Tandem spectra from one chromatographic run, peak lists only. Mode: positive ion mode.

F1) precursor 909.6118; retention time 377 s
Top [>50%]: m/z 247.165, 305.980, 906.492
High [15-50%]: m/z 306.982, 780.554, 907.494
Mid [4-15%]: m/z 187.014, 248.166, 248.920, 265.997, 325.000, 380.153, 449.223, 508.247, 769.610, 781.546, 795.607, 906.391

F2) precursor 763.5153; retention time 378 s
Top [>50%]: m/z 184.073
High [15-50%]: m/z 185.076, 759.575, 760.580
Mid [4-15%]: m/z 101.069, 761.586
Low [<4%]: m/z 186.078

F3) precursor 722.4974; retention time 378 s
Top [>50%]: m/z 685.434
High [15-50%]: m/z 686.440
Mid [4-15%]: m/z 184.074, 607.384, 663.453, 720.547
Low [<4%]: m/z 495.270, 552.351, 608.402, 661.479, 664.465, 719.573, 722.488

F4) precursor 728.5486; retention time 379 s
Top [>50%]: m/z 685.436
High [15-50%]: m/z 184.073, 686.442
Mid [4-15%]: m/z 337.272, 687.443
Low [<4%]: m/z 338.277, 339.287, 392.289, 393.296, 587.548, 688.448, 703.452

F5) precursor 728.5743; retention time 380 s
Top [>50%]: m/z 685.435
High [15-50%]: m/z 184.074, 686.437
Mid [4-15%]: m/z 337.278, 687.441
Low [<4%]: m/z 339.285, 686.334, 728.565

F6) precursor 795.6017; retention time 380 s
Top [>50%]: m/z 184.073
Mid [4-15%]: m/z 185.076, 792.589, 793.597, 795.608
Low [<4%]: m/z 146.983, 184.040, 478.328, 597.489, 655.558, 780.567, 787.582

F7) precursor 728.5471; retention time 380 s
Top [>50%]: m/z 685.437, 686.441
High [15-50%]: m/z 184.074, 337.276, 687.444
Mid [4-15%]: m/z 339.288, 392.297
Low [<4%]: m/z 338.281, 688.432, 726.545

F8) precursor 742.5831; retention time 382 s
Top [>50%]: m/z 184.072
High [15-50%]: m/z 742.578
Mid [4-15%]: m/z 185.074, 603.531, 604.534
Low [<4%]: m/z 124.996, 136.119, 169.097, 336.331, 429.089, 449.293, 450.229, 503.094, 504.108, 687.436, 739.458, 740.408, 740.586

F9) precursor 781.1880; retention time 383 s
Top [>50%]: m/z 184.073
Mid [4-15%]: m/z 185.077, 597.485, 721.480
Low [<4%]: m/z 146.981, 722.485, 781.194

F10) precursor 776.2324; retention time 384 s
Top [>50%]: m/z 184.072
High [15-50%]: m/z 146.980, 223.062, 297.087, 355.069, 371.105, 372.101, 445.122, 597.485, 721.478, 772.588, 773.607
Mid [4-15%]: m/z 185.075, 281.052, 299.060, 429.092, 431.082, 774.603

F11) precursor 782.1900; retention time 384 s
Top [>50%]: m/z 184.073
Mid [4-15%]: m/z 185.076, 780.553
Low [<4%]: m/z 597.484, 721.477, 782.190

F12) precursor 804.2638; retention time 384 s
Top [>50%]: m/z 184.073, 623.498, 747.490
High [15-50%]: m/z 146.980, 603.535, 624.501, 625.514, 748.498, 749.516
Mid [4-15%]: m/z 86.095, 147.020, 601.529, 602.531, 626.513, 750.498, 801.552, 801.608, 802.561

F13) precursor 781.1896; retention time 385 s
Top [>50%]: m/z 184.073
Mid [4-15%]: m/z 185.076, 781.189
Low [<4%]: m/z 597.487, 721.477

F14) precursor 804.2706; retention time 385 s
Top [>50%]: m/z 184.072, 623.502, 747.492
High [15-50%]: m/z 146.981, 624.507, 748.501, 749.501
Mid [4-15%]: m/z 185.080, 465.238, 601.524, 625.511, 626.522, 745.496, 750.506, 800.546, 800.682, 801.620, 802.565

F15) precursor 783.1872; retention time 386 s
Top [>50%]: m/z 184.073
Mid [4-15%]: m/z 185.075, 780.552, 781.556
Low [<4%]: m/z 597.480, 721.476, 781.191

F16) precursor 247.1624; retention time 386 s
Top [>50%]: m/z 124.087
High [15-50%]: m/z 125.092
Mid [4-15%]: m/z 148.091, 165.110, 189.112, 190.965, 207.143, 232.876
Low [<4%]: m/z 80.944, 164.964, 236.900

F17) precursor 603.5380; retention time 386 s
Top [>50%]: m/z 601.527, 603.547
High [15-50%]: m/z 557.512
Mid [4-15%]: m/z 245.963, 263.087, 334.173, 407.194, 416.157, 433.187, 433.287, 434.947, 447.376, 472.414, 478.331, 526.921, 533.044, 543.434, 601.776

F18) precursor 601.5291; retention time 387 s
Top [>50%]: m/z 601.532
High [15-50%]: m/z 599.517
Mid [4-15%]: m/z 197.009, 284.821, 305.143, 340.298, 415.021, 475.306, 476.501, 484.385, 508.375, 535.510, 540.485, 565.011, 578.070, 598.385, 598.450, 598.537

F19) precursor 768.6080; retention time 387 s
Top [>50%]: m/z 184.073
Mid [4-15%]: m/z 766.568
Low [<4%]: m/z 185.075, 585.472, 629.544, 711.556, 765.414, 765.534

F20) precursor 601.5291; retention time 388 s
Top [>50%]: m/z 601.528
Mid [4-15%]: m/z 173.030, 184.882, 299.253, 315.249, 317.151, 337.167, 557.494, 562.181, 599.520
Low [<4%]: m/z 196.098, 198.990, 226.949, 351.196, 476.233, 535.946, 556.029, 598.449

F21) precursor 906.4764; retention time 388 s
Top [>50%]: m/z 305.981
High [15-50%]: m/z 246.910, 247.154, 780.536
Mid [4-15%]: m/z 151.074, 184.071, 261.179, 277.958, 306.982, 323.811, 348.012, 528.337, 563.286, 786.487, 828.376, 867.524, 868.468, 896.030

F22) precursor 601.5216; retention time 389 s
Top [>50%]: m/z 90.975, 123.111, 196.869, 266.950, 271.157, 287.919, 401.185, 435.305, 445.304, 457.193, 505.317, 543.451, 558.504, 560.532, 599.128, 599.908
High [15-50%]: m/z 261.096, 558.167

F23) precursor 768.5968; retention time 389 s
Top [>50%]: m/z 184.073
High [15-50%]: m/z 768.598
Mid [4-15%]: m/z 185.076, 766.576
Low [<4%]: m/z 146.981, 184.040, 186.077, 389.306, 526.337, 629.547, 709.504, 765.526

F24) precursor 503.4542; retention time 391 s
Top [>50%]: m/z 503.454
Mid [4-15%]: m/z 133.974, 216.897, 254.150, 267.066, 298.170, 372.147, 373.217, 386.021, 501.363
Low [<4%]: m/z 207.099, 286.824, 339.063, 349.348, 350.086, 433.360, 461.977, 501.108

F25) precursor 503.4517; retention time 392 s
Top [>50%]: m/z 503.458
Mid [4-15%]: m/z 196.868, 243.159, 267.155, 290.923, 299.121, 357.161, 375.045, 379.173, 438.987, 475.187, 483.253, 485.334, 490.971, 500.330, 500.427, 501.173, 501.500

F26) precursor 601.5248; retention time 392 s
Top [>50%]: m/z 601.527
Mid [4-15%]: m/z 233.089, 326.857, 417.281, 517.017, 557.503, 597.151, 599.510
Low [<4%]: m/z 200.012, 212.988, 240.107, 261.112, 275.958, 364.913, 432.266, 538.538, 582.289, 599.324

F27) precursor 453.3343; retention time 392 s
Top [>50%]: m/z 453.330
High [15-50%]: m/z 187.036
Mid [4-15%]: m/z 125.003, 181.134, 193.046, 200.060, 205.048, 251.128, 276.807, 279.900, 325.013, 365.188, 386.930, 392.354, 417.411, 436.418, 451.251, 451.370

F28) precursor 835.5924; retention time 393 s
Top [>50%]: m/z 184.073
Mid [4-15%]: m/z 185.077, 649.524, 832.578, 833.586
Low [<4%]: m/z 146.986, 776.522, 776.573, 780.542, 833.518, 833.655

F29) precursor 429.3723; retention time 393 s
Top [>50%]: m/z 429.372
High [15-50%]: m/z 165.093, 184.071, 427.308
Mid [4-15%]: m/z 131.085, 151.070, 164.115, 166.092, 174.981, 189.088, 191.105, 226.023, 252.877, 275.200, 388.978, 401.352, 404.362, 427.348

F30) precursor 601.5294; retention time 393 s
Top [>50%]: m/z 601.529
Mid [4-15%]: m/z 118.973, 200.851, 284.968, 307.127, 337.145, 557.971
Low [<4%]: m/z 96.921, 198.863, 241.090, 315.195, 346.760, 405.663, 436.280, 472.931, 555.977, 564.328, 585.545

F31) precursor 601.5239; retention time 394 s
Top [>50%]: m/z 601.529
Mid [4-15%]: m/z 199.108, 557.493, 563.401, 598.232, 599.506
Low [<4%]: m/z 117.960, 203.068, 263.160, 284.775, 349.285, 471.158, 475.162, 559.303, 599.461

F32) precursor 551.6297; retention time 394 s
Top [>50%]: m/z 551.632
Mid [4-15%]: m/z 129.057, 198.859, 215.081, 245.075, 268.293, 271.117, 281.292, 296.292, 298.352, 299.204, 321.128, 325.063, 356.245, 382.297, 394.974, 423.206, 497.345

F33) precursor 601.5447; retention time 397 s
Top [>50%]: m/z 166.982, 214.942, 231.068, 247.160, 321.136, 377.194, 479.323, 537.613, 546.416, 555.982, 582.458, 587.193, 587.392
High [15-50%]: m/z 469.160, 559.014, 569.408, 599.499, 599.544

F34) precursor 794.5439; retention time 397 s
Top [>50%]: m/z 184.073
Mid [4-15%]: m/z 185.075, 186.083, 790.547, 791.574, 792.586
Low [<4%]: m/z 86.097, 119.956, 206.087, 535.300, 611.484, 731.491, 732.508, 733.508, 787.630, 790.599, 791.630, 793.014

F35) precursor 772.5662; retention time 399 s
Top [>50%]: m/z 184.073
Mid [4-15%]: m/z 185.077, 768.586, 769.593, 770.606
Low [<4%]: m/z 586.493, 629.551, 733.514

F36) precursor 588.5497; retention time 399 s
Top [>50%]: m/z 588.555
High [15-50%]: m/z 243.214, 251.881, 254.832, 281.286, 291.859, 307.301, 313.014, 331.136, 394.185, 479.317, 486.803, 510.139, 563.189, 586.348
Mid [4-15%]: m/z 449.097, 586.440

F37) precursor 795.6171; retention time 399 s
Top [>50%]: m/z 184.073
High [15-50%]: m/z 792.598
Mid [4-15%]: m/z 86.095, 185.079, 216.929, 721.491, 780.564, 781.546, 793.604, 795.614
Low [<4%]: m/z 362.223, 525.022, 561.421, 611.497, 658.626, 698.546, 736.490, 794.043

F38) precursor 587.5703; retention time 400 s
Top [>50%]: m/z 83.088, 119.956, 168.993, 179.011, 272.954, 282.299, 299.228, 311.298, 363.863, 385.820, 400.209, 416.744, 427.182, 526.494, 545.446, 563.282, 585.465, 585.528

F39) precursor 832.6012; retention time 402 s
Top [>50%]: m/z 184.073
Mid [4-15%]: m/z 185.072, 649.527, 650.519, 773.521, 776.602
Low [<4%]: m/z 144.071, 208.887, 258.070, 595.014, 650.587, 651.528, 772.525, 774.506, 775.529, 780.550

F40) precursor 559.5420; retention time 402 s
Top [>50%]: m/z 99.079, 123.034, 260.907, 273.967, 278.895, 299.097, 476.948, 494.422, 557.242
High [15-50%]: m/z 173.001, 342.763, 518.988, 539.363, 554.040

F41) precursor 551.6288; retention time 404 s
Top [>50%]: m/z 551.633
High [15-50%]: m/z 298.343
Mid [4-15%]: m/z 80.950, 162.905, 173.085, 181.088, 183.111, 196.871, 219.220, 290.935, 297.308, 299.049, 299.351, 403.164, 461.385, 491.288, 495.157, 517.321

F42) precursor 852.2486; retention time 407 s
Top [>50%]: m/z 355.069, 371.103
High [15-50%]: m/z 299.062, 356.061, 357.068, 429.091, 430.085, 445.122, 446.125, 597.481, 673.507, 674.507, 721.487, 780.561, 781.569, 850.264
Mid [4-15%]: m/z 146.981, 297.082

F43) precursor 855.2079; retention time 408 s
Top [>50%]: m/z 855.212
High [15-50%]: m/z 239.091, 355.067, 356.073, 371.102, 372.097, 373.100, 673.513, 797.521
Mid [4-15%]: m/z 223.065, 299.065, 343.008, 357.076, 358.068, 359.025, 430.085, 446.124, 537.005

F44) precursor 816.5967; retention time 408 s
Top [>50%]: m/z 184.073
High [15-50%]: m/z 813.620
Mid [4-15%]: m/z 185.084, 355.071, 478.009, 575.498, 632.649, 633.517, 757.509, 760.487, 775.957, 778.522, 809.579, 812.608, 812.647, 813.041, 814.626, 816.591

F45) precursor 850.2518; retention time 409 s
Top [>50%]: m/z 299.060, 355.067, 371.105, 445.117, 780.554, 781.563
High [15-50%]: m/z 223.068, 266.994, 281.049, 297.083, 356.064, 364.819, 372.109, 373.104, 429.089, 430.087, 782.562, 848.542

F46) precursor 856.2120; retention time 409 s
Top [>50%]: m/z 357.065, 856.207
High [15-50%]: m/z 184.073, 224.058, 355.078, 356.079, 373.110, 374.106, 429.076, 673.521, 797.513, 810.516, 852.245
Mid [4-15%]: m/z 100.098, 358.067, 541.140, 801.523, 853.605

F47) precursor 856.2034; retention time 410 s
Top [>50%]: m/z 673.509, 856.201
High [15-50%]: m/z 193.127, 299.063, 355.074, 357.072, 371.094, 373.095, 445.075, 589.525, 674.519, 675.537, 731.483, 781.591, 790.574, 797.509, 798.524, 853.520

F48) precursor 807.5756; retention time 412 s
Top [>50%]: m/z 184.073
High [15-50%]: m/z 146.981, 623.500, 747.495, 807.572
Mid [4-15%]: m/z 185.075, 601.517, 624.505, 625.508, 626.523, 748.499, 749.515, 750.516, 751.519, 804.549, 805.557
Low [<4%]: m/z 603.542, 747.406

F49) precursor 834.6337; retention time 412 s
Top [>50%]: m/z 184.073
High [15-50%]: m/z 649.514, 773.499, 832.583
Mid [4-15%]: m/z 146.981, 185.076, 721.481, 774.512, 775.516, 780.551, 781.564
Low [<4%]: m/z 404.235, 491.249, 512.745, 568.353, 628.548, 652.583, 774.574

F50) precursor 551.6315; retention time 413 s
Top [>50%]: m/z 551.629
Mid [4-15%]: m/z 80.948, 107.974, 231.099, 236.006, 242.844, 269.108, 277.143, 282.281, 298.348, 328.887, 333.293, 399.789, 471.964, 479.041, 495.252, 549.318, 549.410

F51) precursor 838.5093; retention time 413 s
Top [>50%]: m/z 184.072
High [15-50%]: m/z 834.598, 835.600
Mid [4-15%]: m/z 124.999, 146.981, 185.076, 652.542, 780.566, 781.548, 782.577, 834.658, 836.599, 838.514
Low [<4%]: m/z 184.892, 283.846, 370.350, 524.284, 836.538

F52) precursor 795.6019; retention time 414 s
Top [>50%]: m/z 184.073
High [15-50%]: m/z 792.578, 795.597
Mid [4-15%]: m/z 146.985, 184.041, 185.077, 508.375, 526.327, 611.495, 733.500, 735.479, 780.548, 791.575
Low [<4%]: m/z 357.211, 387.290, 481.725, 742.529, 793.585

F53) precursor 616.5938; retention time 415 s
Top [>50%]: m/z 616.585
High [15-50%]: m/z 158.964, 226.953, 267.108, 284.108, 313.025, 342.113, 364.110, 367.327, 540.013, 613.565
Mid [4-15%]: m/z 278.801, 284.801, 295.147, 322.911, 452.921, 475.956, 498.282

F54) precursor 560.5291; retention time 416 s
Top [>50%]: m/z 560.521
High [15-50%]: m/z 80.947, 222.857, 222.984, 225.875, 239.129, 240.131, 246.186, 275.097, 282.280, 300.798, 310.313, 339.011, 539.435, 551.054, 557.551, 558.443
Mid [4-15%]: m/z 132.988

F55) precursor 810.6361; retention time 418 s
Top [>50%]: m/z 184.072, 808.582
High [15-50%]: m/z 806.564, 807.578
Mid [4-15%]: m/z 146.981, 185.078, 601.513, 623.499, 624.502, 625.514, 626.516, 747.478, 748.487, 749.511, 750.507
Low [<4%]: m/z 605.541, 781.536, 807.649

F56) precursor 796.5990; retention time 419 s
Top [>50%]: m/z 184.073
High [15-50%]: m/z 794.602
Mid [4-15%]: m/z 185.076, 209.118, 288.882, 339.007, 437.184, 465.178, 550.102, 566.983, 658.573, 735.487, 747.494, 780.536, 782.572, 792.579, 793.582, 795.061

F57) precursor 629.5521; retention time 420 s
Top [>50%]: m/z 629.552
High [15-50%]: m/z 80.947, 138.054, 627.513
Mid [4-15%]: m/z 175.008, 262.235, 287.158, 290.824, 326.898, 333.864, 360.753, 402.746, 445.178, 461.785, 503.198, 534.186, 585.536, 627.308

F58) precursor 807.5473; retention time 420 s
Top [>50%]: m/z 184.073
High [15-50%]: m/z 623.504, 747.495
Mid [4-15%]: m/z 146.980, 601.519, 602.519, 624.503, 625.517, 626.521, 627.529, 745.473, 748.505, 749.509, 750.499, 805.057, 805.550
Low [<4%]: m/z 603.531, 804.559

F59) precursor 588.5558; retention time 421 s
Top [>50%]: m/z 80.944, 82.944, 123.041, 140.072, 250.893, 280.983, 299.134, 355.288, 415.291, 419.195, 465.145, 525.221, 585.539
High [15-50%]: m/z 244.841, 250.851, 256.816, 531.357, 585.460

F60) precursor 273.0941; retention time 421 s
Top [>50%]: m/z 271.323, 273.097
High [15-50%]: m/z 150.102, 254.249, 256.262, 271.260
Mid [4-15%]: m/z 109.100, 146.964, 271.158

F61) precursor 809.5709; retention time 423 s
Top [>50%]: m/z 184.071, 806.566
High [15-50%]: m/z 146.981, 623.499, 747.485, 807.564
Mid [4-15%]: m/z 185.074, 601.514, 603.526, 624.506, 625.514, 627.547, 748.498, 749.514, 806.484
Low [<4%]: m/z 186.082, 624.565, 805.706

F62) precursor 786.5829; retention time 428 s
Top [>50%]: m/z 184.072
High [15-50%]: m/z 784.586
Mid [4-15%]: m/z 185.074
Low [<4%]: m/z 124.998

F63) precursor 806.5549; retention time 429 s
Top [>50%]: m/z 806.566
High [15-50%]: m/z 146.979, 184.073, 601.516, 623.505, 624.503, 625.512, 747.495
Mid [4-15%]: m/z 86.095, 380.751, 465.229, 627.531, 748.504, 749.511, 750.504, 802.602, 803.572, 804.555

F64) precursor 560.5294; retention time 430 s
Top [>50%]: m/z 235.913, 330.860, 501.396, 509.173, 558.435
High [15-50%]: m/z 198.863, 200.859, 274.963, 275.062, 278.078, 280.980, 306.895, 391.189, 449.465, 472.969, 480.274, 494.772, 557.503

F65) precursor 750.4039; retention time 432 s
Top [>50%]: m/z 709.382, 710.383, 711.378
High [15-50%]: m/z 184.074, 342.776, 570.525, 694.517, 746.576, 747.566
Mid [4-15%]: m/z 82.947, 87.055, 124.933, 201.161, 404.979, 523.314, 625.243, 746.507, 746.969

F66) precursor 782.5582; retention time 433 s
Top [>50%]: m/z 184.072
High [15-50%]: m/z 780.551
Mid [4-15%]: m/z 146.982, 185.076, 597.484, 721.487, 722.487, 782.570
Low [<4%]: m/z 598.482, 599.490

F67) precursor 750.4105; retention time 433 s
Top [>50%]: m/z 709.384
High [15-50%]: m/z 184.072, 710.379, 711.384, 712.377, 746.574
Mid [4-15%]: m/z 120.965, 148.937, 264.985, 319.186, 367.333, 414.313, 570.407, 610.528, 687.365, 695.364, 747.373, 748.595

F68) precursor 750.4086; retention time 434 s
Top [>50%]: m/z 709.386, 711.383
High [15-50%]: m/z 184.072, 710.383, 712.381
Mid [4-15%]: m/z 190.901, 217.924, 315.043, 333.240, 337.006, 361.273, 478.370, 547.506, 707.497, 712.424, 744.016, 746.550, 747.566

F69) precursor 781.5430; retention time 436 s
Top [>50%]: m/z 184.072
High [15-50%]: m/z 781.549
Mid [4-15%]: m/z 597.486, 721.476
Low [<4%]: m/z 185.078, 575.500, 598.498, 722.479

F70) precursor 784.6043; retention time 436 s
Top [>50%]: m/z 184.073
Mid [4-15%]: m/z 185.078, 780.550, 781.556, 782.574
Low [<4%]: m/z 146.983, 597.486, 722.469

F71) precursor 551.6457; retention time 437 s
Top [>50%]: m/z 87.043, 216.926, 221.002, 298.344, 298.750, 313.171, 381.294, 390.794, 548.530
High [15-50%]: m/z 162.994, 232.896, 244.838, 299.352, 369.793, 437.190, 438.203, 470.200, 549.286

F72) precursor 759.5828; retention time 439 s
Top [>50%]: m/z 184.074
Mid [4-15%]: m/z 101.068, 185.074, 759.572
Low [<4%]: m/z 124.999

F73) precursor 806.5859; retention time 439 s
Top [>50%]: m/z 184.072
High [15-50%]: m/z 146.981, 623.505, 624.505, 625.516, 747.492, 749.503
Mid [4-15%]: m/z 185.067, 550.333, 601.510, 622.486, 626.520, 627.534, 746.480, 748.491, 750.542, 802.542, 803.229

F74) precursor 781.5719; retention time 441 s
Top [>50%]: m/z 184.073
Mid [4-15%]: m/z 124.999, 146.980, 185.076, 597.488, 781.562
Low [<4%]: m/z 575.516, 721.486

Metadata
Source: Homo sapiens
MS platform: maXis
Preparation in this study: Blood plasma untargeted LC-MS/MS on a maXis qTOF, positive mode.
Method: LC-MS/MS positive mode maXis
Time: 030 min after dosing
Clinical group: before antibiotics
Material: blood plasma
Treatment: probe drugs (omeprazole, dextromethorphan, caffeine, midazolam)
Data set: INN - Drug Metabolism Blood
